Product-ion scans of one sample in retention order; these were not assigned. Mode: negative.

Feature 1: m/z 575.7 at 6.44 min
big peaks [over 50%]: 126.9; 337.9

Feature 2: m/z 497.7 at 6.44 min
big peaks [over 50%]: 126.9

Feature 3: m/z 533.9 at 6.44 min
big peaks [over 50%]: 126.9
mid-size peaks [15 to 50%]: 491.1

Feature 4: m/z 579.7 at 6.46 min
big peaks [over 50%]: 126.9; 337.9; 339.9; 419.8
mid-size peaks [15 to 50%]: 338.9; 340.9; 416.8; 418.8; 420.8; 421.8; 497.7; 497.7

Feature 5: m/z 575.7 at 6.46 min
big peaks [over 50%]: 126.9; 337.9; 417.8
mid-size peaks [15 to 50%]: 214.0; 419.8; 497.7

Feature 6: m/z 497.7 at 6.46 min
big peaks [over 50%]: 126.9

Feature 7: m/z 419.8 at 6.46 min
big peaks [over 50%]: 126.9

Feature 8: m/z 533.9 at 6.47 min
big peaks [over 50%]: 126.9
mid-size peaks [15 to 50%]: 325.9; 327.9

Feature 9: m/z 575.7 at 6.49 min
big peaks [over 50%]: 126.9
mid-size peaks [15 to 50%]: 145.0; 184.8; 337.9; 337.9; 417.8; 495.7

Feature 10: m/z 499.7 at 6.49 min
big peaks [over 50%]: 126.9

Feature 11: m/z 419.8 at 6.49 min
big peaks [over 50%]: 126.9

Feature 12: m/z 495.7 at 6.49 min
big peaks [over 50%]: 126.9

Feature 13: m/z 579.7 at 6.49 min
big peaks [over 50%]: 337.9; 339.9; 499.7
mid-size peaks [15 to 50%]: 126.9; 159.8; 169.7; 172.8; 419.8; 421.8; 579.7

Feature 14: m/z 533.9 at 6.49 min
big peaks [over 50%]: 126.9; 325.9; 327.9

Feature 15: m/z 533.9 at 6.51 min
big peaks [over 50%]: 126.9; 325.9; 327.9
mid-size peaks [15 to 50%]: 180.0

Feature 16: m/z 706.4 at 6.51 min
big peaks [over 50%]: 126.9; 252.8; 372.7
mid-size peaks [15 to 50%]: 101.0; 382.7; 450.7; 452.7; 454.7

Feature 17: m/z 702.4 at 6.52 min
big peaks [over 50%]: 126.9
mid-size peaks [15 to 50%]: 250.8; 370.7; 450.7

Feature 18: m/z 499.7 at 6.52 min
big peaks [over 50%]: 126.9
mid-size peaks [15 to 50%]: 400.9

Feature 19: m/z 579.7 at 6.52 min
big peaks [over 50%]: 126.9; 337.9; 337.9; 338.9; 339.9

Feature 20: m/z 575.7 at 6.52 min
big peaks [over 50%]: 126.9
mid-size peaks [15 to 50%]: 417.8

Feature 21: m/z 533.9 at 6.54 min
big peaks [over 50%]: 126.9; 325.9; 327.9
mid-size peaks [15 to 50%]: 206.0; 326.9

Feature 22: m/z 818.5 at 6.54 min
big peaks [over 50%]: 496.8; 498.8; 560.7; 562.7
mid-size peaks [15 to 50%]: 126.9; 182.8; 414.8; 416.8; 418.8; 494.8; 497.8; 500.8; 518.7; 563.7; 564.7; 576.7; 578.7; 578.7; 580.7; 654.6; 658.6
small peaks [up to 15%]: 399.8; 401.8; 478.7; 480.7; 656.6

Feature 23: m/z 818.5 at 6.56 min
big peaks [over 50%]: 496.8; 498.8
mid-size peaks [15 to 50%]: 126.9; 328.8; 400.8; 402.8; 416.8; 418.8; 418.9; 482.7; 500.8; 560.7; 562.7; 563.7; 564.7; 576.7; 578.7; 658.6
small peaks [up to 15%]: 355.8; 497.8

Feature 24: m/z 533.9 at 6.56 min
big peaks [over 50%]: 126.9; 325.9; 327.9
mid-size peaks [15 to 50%]: 131.0; 160.8; 328.9

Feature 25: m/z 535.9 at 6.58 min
big peaks [over 50%]: 126.9
mid-size peaks [15 to 50%]: 327.9; 329.9

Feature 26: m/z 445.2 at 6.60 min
big peaks [over 50%]: 126.9

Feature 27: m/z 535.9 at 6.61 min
big peaks [over 50%]: 126.9
mid-size peaks [15 to 50%]: 175.0

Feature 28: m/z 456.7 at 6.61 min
big peaks [over 50%]: 126.9; 337.3
mid-size peaks [15 to 50%]: 155.1

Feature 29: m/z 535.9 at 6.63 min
big peaks [over 50%]: 126.9; 166.0; 325.9; 327.9

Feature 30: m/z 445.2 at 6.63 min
big peaks [over 50%]: 126.9; 365.2

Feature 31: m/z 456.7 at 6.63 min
big peaks [over 50%]: 126.9; 160.8

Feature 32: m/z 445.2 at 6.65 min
big peaks [over 50%]: 126.9

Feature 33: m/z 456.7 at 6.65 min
big peaks [over 50%]: 126.9

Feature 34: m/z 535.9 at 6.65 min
big peaks [over 50%]: 126.9; 327.9
mid-size peaks [15 to 50%]: 182.8; 325.9; 325.9; 326.9

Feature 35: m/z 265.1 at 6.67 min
big peaks [over 50%]: 265.1

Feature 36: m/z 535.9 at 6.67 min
big peaks [over 50%]: 126.9; 325.9; 327.9; 328.9

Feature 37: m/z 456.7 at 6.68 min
big peaks [over 50%]: 126.9; 212.9; 265.1; 267.0

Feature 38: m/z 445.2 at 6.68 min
big peaks [over 50%]: 277.2

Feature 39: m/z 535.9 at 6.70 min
big peaks [over 50%]: 126.9; 166.0; 327.9
mid-size peaks [15 to 50%]: 122.7; 325.9

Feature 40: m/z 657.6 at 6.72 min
big peaks [over 50%]: 126.9; 250.8
mid-size peaks [15 to 50%]: 251.8; 252.7; 499.7

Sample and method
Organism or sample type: Asparagopsis taxiformis
Acquired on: Bruker timsTOF
Study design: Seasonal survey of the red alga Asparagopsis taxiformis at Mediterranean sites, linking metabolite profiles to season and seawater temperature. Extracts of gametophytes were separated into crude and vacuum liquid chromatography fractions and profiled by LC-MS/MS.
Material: gametophyte thalli
Sampling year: 2023
Time: Spring
This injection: sample source: sample
Study: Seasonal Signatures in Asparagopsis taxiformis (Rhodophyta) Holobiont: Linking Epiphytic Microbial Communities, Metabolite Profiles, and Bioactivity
